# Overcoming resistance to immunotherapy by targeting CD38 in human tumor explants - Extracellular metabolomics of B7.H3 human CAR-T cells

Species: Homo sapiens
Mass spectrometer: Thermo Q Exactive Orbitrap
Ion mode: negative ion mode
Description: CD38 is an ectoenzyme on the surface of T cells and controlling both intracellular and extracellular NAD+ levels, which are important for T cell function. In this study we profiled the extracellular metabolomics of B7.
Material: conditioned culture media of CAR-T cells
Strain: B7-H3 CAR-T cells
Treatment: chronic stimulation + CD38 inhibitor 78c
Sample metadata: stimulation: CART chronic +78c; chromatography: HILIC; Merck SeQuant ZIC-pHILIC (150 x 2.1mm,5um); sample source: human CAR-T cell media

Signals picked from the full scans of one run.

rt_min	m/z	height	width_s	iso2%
10.91	318.014	7.2e5	7	-
10.91	221.060	6.3e5	9	-
10.91	215.032	6.0e5	10	-
10.91	332.030	4.9e5	8	-
10.91	236.040	4.5e5	12	-
10.91	394.030	4.3e5	9	-
10.91	189.004	4.2e5	9	-
10.91	170.046	3.9e5	19	-
10.91	237.980	3.4e5	8	-
10.91	362.005	2.9e5	5	-
10.93	125.024	2.1e6	32	-
10.93	351.037	1.9e6	8	-
10.93	363.067	1.8e6	14	-
10.93	238.976	1.4e6	9	-
10.93	429.024	8.7e5	8	-
10.93	299.014	8.2e5	10	-
10.93	350.041	5.2e5	7	-
10.93	159.029	4.8e5	17	-
10.93	380.943	4.0e5	9	-
10.93	137.940	3.8e5	13	-
10.93	348.025	3.0e5	9	-
10.93	454.837	2.8e5	17	-
10.93	321.026	2.8e5	7	-
10.93	80.965	2.8e5	37	-
10.94	273.072	2.2e6	10	-
10.94	321.063	1.6e6	7	34
10.94	461.043	1.4e6	12	-
10.94	200.986	9.8e5	10	-
10.94	243.061	9.0e5	12	-
10.94	443.034	8.2e5	12	-
10.94	291.083	8.2e5	15	-
10.94	141.019	8.1e5	19	-
10.94	285.018	8.0e5	13	-
10.94	98.967	6.4e5	74	-
10.94	312.977	5.0e5	16	-
10.94	206.030	4.9e5	15	-
10.94	201.037	4.7e5	10	-
10.94	316.953	4.2e5	12	-
10.94	320.067	3.9e5	7	-
10.94	434.863	3.7e5	22	-
10.94	221.012	2.8e5	6	-
10.94	187.024	2.8e5	13	-
10.94	358.886	2.7e5	24	-
10.96	364.056	1.3e6	8	-
10.96	279.071	1.2e6	14	-
10.96	196.894	9.4e5	14	-
10.96	379.068	7.8e5	7	-
10.96	170.993	7.3e5	13	-
10.96	259.056	6.5e5	13	-
10.96	397.079	5.8e5	9	-
10.96	205.052	4.9e5	12	-
10.96	230.996	3.5e5	10	-
10.96	511.110	3.3e5	10	-
10.96	259.045	3.2e5	12	-
10.96	293.068	3.0e5	5	-
10.96	236.987	2.7e5	9	-
10.96	263.040	2.5e5	15	-
10.96	260.909	2.4e5	8	-
10.98	140.983	1.6e6	9	-
10.98	218.030	8.7e5	13	-
10.98	278.051	7.6e5	9	-
10.98	142.998	7.3e5	10	-
10.98	193.035	6.9e5	22	-
10.98	283.029	3.8e5	14	-
10.98	257.041	2.7e5	12	-
10.98	727.066	2.5e5	13	-
11.00	261.007	2.0e6	9	-
11.00	469.203	7.4e5	13	-
11.00	461.057	4.0e5	10	-
11.00	316.937	4.0e5	9	-
11.00	387.009	3.7e5	9	-
11.00	749.050	3.4e5	10	-
11.00	103.999	2.6e5	22	-
11.00	243.014	2.5e5	9	-
11.02	289.032	1.5e6	10	-
11.02	629.088	1.1e6	13	-
11.02	257.030	5.1e5	12	-
11.02	335.073	3.8e5	14	-
11.02	307.030	3.5e5	14	-
11.02	124.988	2.7e5	10	-
11.02	266.087	2.6e5	9	-
11.04	531.109	2.2e6	12	-
11.04	319.030	1.4e6	9	-
11.04	362.083	1.4e6	30	-
11.04	245.030	1.3e6	10	-
11.04	305.062	5.8e5	12	-
11.04	247.045	3.8e5	9	-
11.04	186.004	3.3e5	12	-
11.04	213.040	2.7e5	13	-
11.06	131.082	2.2e6	14	-
11.06	75.008	2.1e6	7	-
11.06	395.063	1.6e6	12	-
11.06	185.009	8.6e5	12	-
11.06	149.009	6.6e5	9	-
11.06	455.115	4.9e5	12	-
11.06	275.040	4.7e5	16	-
11.06	651.070	4.6e5	10	-
11.06	201.004	4.0e5	15	-
11.06	394.067	4.0e5	10	-
11.06	249.061	3.3e5	8	-
11.08	425.037	1.5e6	7	-
11.08	477.068	1.1e6	10	-
11.08	217.035	7.8e5	10	-
11.08	671.322	5.7e5	9	-
11.08	146.993	5.3e5	8	-
11.08	424.040	4.0e5	6	-
11.08	553.092	3.8e5	13	-
11.08	769.301	3.7e5	8	-
11.08	867.279	2.8e5	9	-
11.08	476.072	2.7e5	9	-
11.10	267.107	6.4e5	12	-
11.10	439.130	4.6e5	12	-
11.10	365.016	2.6e5	20	-
11.12	407.027	2.4e6	20	-
11.12	392.015	9.2e5	17	-
11.12	406.031	6.4e5	10	-
11.12	468.067	3.2e5	9	-
11.12	275.135	2.5e5	14	-
11.14	469.063	1.1e6	16	-
11.14	378.036	5.4e5	17	-
11.14	371.133	3.1e5	13	-
11.14	304.991	2.9e5	16	-
11.16	135.034	1.2e6	22	-
11.16	641.156	1.1e6	9	-
11.16	135.036	5.2e5	20	-
11.16	306.051	4.2e5	13	-
11.16	663.138	4.1e5	9	-
11.16	565.161	3.5e5	10	-
11.16	405.127	2.9e5	14	-
11.16	207.023	2.7e5	15	-
11.17	543.178	1.8e6	9	-
11.17	75.008	1.8e6	15	-
11.17	416.039	4.0e5	17	-
11.17	72.993	3.0e5	16	-
11.19	379.032	1.9e6	17	-
11.19	145.098	9.6e5	12	-
11.19	217.119	4.0e5	13	-
11.19	152.986	3.5e5	13	-
11.19	161.026	3.5e5	15	-
11.19	308.154	2.8e5	13	-
11.21	456.992	1.3e6	14	24
11.21	279.052	1.1e6	16	-
11.21	129.038	4.0e5	44	-
11.21	105.757	4.0e5	14	-
11.21	422.792	2.5e5	14	-
11.21	117.036	2.4e5	12	-
11.23	135.024	1.5e6	17	-
11.23	228.996	1.4e6	22	-
11.23	437.017	1.4e6	10	-
11.23	307.047	1.3e6	15	-
11.23	157.011	8.5e5	23	-
11.23	326.973	8.5e5	17	-
11.23	135.071	3.5e5	12	-
11.23	352.040	3.2e5	17	-
11.23	294.082	2.5e5	17	-
11.25	415.036	2.4e6	17	-
11.25	423.051	1.6e6	13	-
11.25	423.046	1.4e6	13	-
11.25	422.055	3.5e5	13	-
11.25	134.986	2.9e5	13	-
11.25	278.056	2.6e5	13	-
11.25	135.047	2.6e5	13	-
11.27	217.976	2.5e5	14	-
11.27	417.063	2.5e5	12	-
11.29	351.037	2.5e6	18	-
11.29	338.072	1.3e6	16	-
11.29	328.936	1.2e6	23	-
11.29	390.954	1.0e6	15	-
11.29	135.025	1.0e6	24	-
11.29	289.114	7.3e5	10	-
11.29	135.072	2.4e5	24	-
11.31	310.988	2.1e6	27	-
11.31	117.019	1.2e6	30	-
11.31	346.947	7.4e5	28	-
11.31	96.977	6.4e5	62	-
11.31	350.041	6.3e5	20	-
11.31	363.067	5.2e5	14	-
11.31	392.027	4.7e5	9	-
11.31	348.955	3.2e5	27	-
11.31	176.019	3.1e5	10	-
11.31	123.902	2.5e5	62	-
11.33	178.050	1.2e6	12	-
11.33	201.135	7.6e5	16	-
11.33	231.109	5.5e5	12	-
11.33	220.975	4.7e5	10	-
11.33	273.024	4.6e5	14	-
11.33	221.030	3.5e5	33	-
11.33	269.030	2.4e5	9	-
11.35	156.030	1.2e6	17	-
11.35	309.991	5.2e5	28	-
11.35	321.046	3.1e5	14	-
11.35	380.063	2.7e5	20	-
11.37	306.939	3.5e5	20	-
11.37	313.019	3.3e5	12	-
11.39	363.037	4.1e5	16	-
11.41	467.044	3.3e5	10	-
11.44	388.965	1.3e6	22	-
11.44	580.258	5.0e5	69	-
11.44	238.007	3.0e5	35	-
11.44	247.045	3.0e5	12	-
11.46	428.084	2.7e6	12	8
11.46	239.003	1.1e6	34	-
11.46	184.985	9.8e5	15	-
11.46	135.025	6.6e5	12	-
11.46	293.051	5.5e5	20	-
11.46	179.019	3.7e5	12	-
11.46	267.035	3.4e5	14	-
11.46	432.091	3.1e5	12	-
11.46	466.942	3.0e5	19	-
11.48	201.051	8.6e5	9	-
11.48	249.061	2.4e5	13	-
11.50	387.969	3.5e5	22	-
11.50	327.032	2.5e5	11	-
11.52	260.040	2.1e6	11	-
11.52	204.998	8.7e5	16	-
11.52	213.003	4.4e5	15	-
11.54	341.072	7.3e5	12	-
11.54	275.088	6.4e5	11	-
11.54	263.040	2.7e5	33	-
11.56	368.059	2.4e6	12	7
11.56	335.042	1.9e6	14	-
11.56	113.024	1.5e6	38	-
11.56	454.088	8.7e5	13	-
11.56	334.046	5.2e5	13	-
11.56	316.980	4.0e5	26	-
11.56	379.050	3.1e5	12	-
11.56	185.045	2.5e5	12	-
11.56	559.058	2.5e5	11	-
11.58	219.562	2.2e6	13	-
11.58	275.040	6.1e5	19	-
11.60	365.081	8.3e5	12	-
11.60	289.067	2.9e5	11	-
11.62	129.019	1.4e6	22	-
11.62	245.030	1.1e6	15	-
11.62	257.030	8.7e5	11	-
11.62	335.006	8.2e5	8	-
11.64	201.004	2.5e6	12	-
11.64	302.146	1.2e6	12	-
11.64	300.949	1.1e6	11	-
11.64	178.982	1.0e6	11	-
11.64	235.045	8.5e5	15	-
11.64	222.972	5.6e5	11	-
11.64	246.991	3.4e5	13	-
11.64	177.986	2.7e5	9	-
11.66	149.009	2.3e6	11	-
11.66	242.030	2.7e5	15	-
11.68	201.040	3.4e5	26	-
11.68	230.996	2.7e5	13	-
11.68	291.035	2.7e5	19	-
11.68	157.014	2.6e5	20	-
11.68	451.072	2.5e5	14	-
11.70	130.087	1.4e6	17	-
11.70	139.040	8.8e5	11	-
11.70	194.905	3.5e5	32	-
11.70	117.036	2.5e5	29	-
11.72	263.051	6.7e5	11	-
11.72	231.941	5.6e5	14	-
11.72	219.062	4.4e5	11	-
11.74	172.957	2.6e6	42	-
11.74	265.056	5.0e5	11	-
11.74	258.920	4.3e5	38	-
11.74	190.035	3.5e5	9	-
11.74	309.046	3.0e5	14	-
11.74	246.025	3.0e5	11	-
11.76	146.045	1.2e6	9	-
11.76	100.985	7.7e5	80	-
11.76	173.957	2.7e5	41	-
11.78	362.084	1.7e6	17	-
11.78	208.934	1.4e6	15	-
11.78	233.030	4.4e5	15	-
11.78	286.911	3.7e5	15	-
11.78	317.062	2.5e5	12	-
11.84	187.024	6.4e5	15	-
11.84	232.924	6.3e5	29	-
11.84	210.931	5.3e5	15	-
11.84	305.051	3.4e5	34	-
11.86	390.981	1.9e6	9	5
11.86	312.007	1.5e6	9	-
11.86	154.947	7.3e5	43	-
11.86	389.984	4.5e5	9	-
11.86	236.023	3.4e5	8	-
11.86	236.105	2.9e5	91	-
11.88	166.975	5.7e5	9	-
11.88	345.057	5.3e5	12	-
11.90	204.014	2.8e5	12	-
11.92	340.930	4.4e5	8	-
11.94	262.952	6.5e5	8	-
11.94	308.072	4.5e5	11	-
11.95	110.970	1.5e6	6	-
11.95	305.062	8.0e5	12	-
11.97	617.153	1.4e6	12	10
11.97	289.948	1.4e6	12	6
11.97	263.051	8.4e5	11	-
11.97	211.971	5.3e5	11	-
11.97	219.062	4.9e5	12	-
11.97	365.930	4.8e5	13	-
11.97	271.937	4.7e5	14	-
11.99	200.965	2.6e6	9	-
11.99	132.995	9.9e5	7	-
11.99	128.968	8.6e5	8	14
11.99	312.942	6.3e5	8	-
11.99	138.987	6.0e5	13	-
11.99	204.979	3.7e5	8	-
11.99	272.935	2.9e5	15	-
11.99	131.998	2.4e5	11	-
12.01	209.975	2.4e6	12	-
12.01	148.954	1.6e6	7	-
12.01	290.946	1.3e6	11	9
12.01	298.916	1.1e6	8	6
12.01	186.964	5.2e5	11	-
12.01	202.941	4.1e5	9	-
12.01	402.994	3.1e5	11	-
12.01	424.919	3.0e5	8	-
12.01	221.938	2.7e5	7	-
12.01	402.925	2.7e5	8	-
12.03	366.926	1.8e6	13	-
12.03	96.959	1.0e6	6	-
12.03	348.916	6.7e5	15	12
12.03	314.945	4.2e5	12	-
12.03	192.961	3.6e5	12	-
12.03	228.920	3.5e5	12	-
12.03	392.923	2.9e5	12	-
12.03	197.957	2.6e5	44	-
12.07	208.937	6.7e5	6	-
12.09	269.942	9.0e5	15	-
12.09	194.940	5.0e5	6	-
12.09	98.967	3.6e5	113	-
12.11	217.035	6.0e5	17	-
12.11	456.807	5.9e5	17	-
12.11	272.918	4.8e5	6	-
12.13	111.008	2.1e6	5	-
12.13	336.858	1.8e6	15	-
12.13	252.914	1.5e6	15	-
12.13	293.051	6.2e5	15	-
12.15	391.018	5.8e5	11	-
12.15	204.998	3.5e5	11	-
12.17	130.087	1.3e6	15	-
12.17	113.024	1.1e6	15	-
12.17	292.894	6.9e5	11	-
12.17	254.893	4.6e5	12	-
12.17	136.940	3.7e5	14	-
12.17	351.037	3.3e5	11	-
12.17	434.825	3.0e5	14	-
12.17	176.933	2.9e5	12	-
12.19	176.916	1.2e6	11	-
12.19	97.959	9.5e5	11	-
12.19	314.876	8.8e5	11	-
12.19	268.996	8.7e5	12	-
12.19	218.905	8.0e5	14	-
12.19	232.883	7.7e5	14	-
12.19	236.883	6.3e5	9	-
12.19	272.040	3.4e5	11	-
12.19	275.040	2.6e5	11	-
12.21	138.970	1.5e6	9	-
12.21	195.926	1.1e6	11	-
12.21	134.916	4.5e5	11	-
12.21	352.832	3.2e5	17	-
12.21	280.890	3.0e5	11	-
12.21	316.860	2.9e5	8	-
12.25	288.986	1.4e6	12	4
12.25	314.863	1.1e6	11	-
12.25	191.028	1.1e6	15	-
12.25	191.012	9.3e5	12	-
12.25	212.989	8.1e5	13	13
12.25	296.972	4.8e5	9	-
12.25	434.812	4.8e5	13	-
12.27	85.029	1.6e6	13	-
12.27	87.008	1.3e6	5	-
12.27	217.015	5.5e5	13	-
12.27	391.032	4.5e5	8	-
12.27	272.077	4.2e5	12	-
12.27	310.956	3.2e5	11	-
12.29	293.996	1.7e6	13	-
12.29	230.999	8.3e5	13	15
12.29	295.994	4.2e5	14	-
12.29	126.988	2.5e5	13	-
12.31	402.010	4.6e5	14	-
12.33	293.175	2.2e6	214	-
12.33	130.087	1.4e6	7	-
12.33	131.082	1.0e6	5	-
12.33	218.944	4.7e5	8	-
12.33	163.112	3.8e5	439	-
12.33	127.003	3.4e5	18	-
12.33	238.891	2.4e5	11	-
12.35	372.970	2.5e6	8	6
12.35	363.037	8.3e5	11	-
12.35	371.974	5.9e5	9	-
12.35	381.048	5.2e5	22	-
12.35	218.976	3.6e5	22	-
12.35	362.041	2.5e5	9	-
12.37	177.004	2.6e5	22	-
12.39	205.035	4.2e5	11	-
12.41	175.024	5.9e5	13	-
12.41	207.014	3.3e5	14	-
12.43	130.087	1.4e6	12	-
12.43	113.024	1.1e6	65	-
12.43	137.024	3.8e5	24	-
12.43	387.056	2.7e5	16	-
12.45	237.124	1.2e6	174	-
12.45	163.024	6.2e5	18	-
